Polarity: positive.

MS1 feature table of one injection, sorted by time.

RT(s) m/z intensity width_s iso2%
3 165.048 3.9e3 16 -
5 218.154 1.2e4 13 -
5 177.955 3.2e3 2 -
5 220.169 3.2e3 3 -
6 237.077 2.9e3 3 -
7 239.969 4.0e3 10 -
8 254.997 3.9e3 3 -
9 282.907 2.7e3 4 -
9 271.920 4.0e3 3 -
11 255.003 4.1e3 8 -
13 220.169 3.3e3 3 -
14 236.992 2.9e3 4 -
14 291.968 3.6e3 6 -
14 282.910 2.7e3 3 -
15 177.950 3.2e3 12 -
16 301.115 1.6e4 1 -
16 303.114 1.3e4 1 -
16 257.128 8.9e3 3 -
16 299.115 7.2e3 1 -
16 322.141 1.5e4 1 -
16 261.140 1.1e4 1 -
16 98.962 8.9e3 2 -
16 156.991 5.4e3 1 -
16 324.137 4.6e3 2 15
16 115.965 2.9e3 2 -
16 293.123 1.2e4 2 -
16 271.916 4.5e3 4 -
16 100.958 3.1e3 2 -
16 287.177 6.5e3 2 -
16 304.169 5.0e3 2 -
16 85.089 4.2e3 2 -
17 230.119 3.1e3 2 -
18 245.237 2.0e4 2 -
18 274.968 8.2e3 2 -
18 145.008 7.2e3 1 -
18 159.560 2.8e3 2 -
18 146.030 2.2e4 2 -
18 239.969 2.2e4 2 -
18 151.036 1.9e4 2 12
18 262.010 1.8e4 1 -
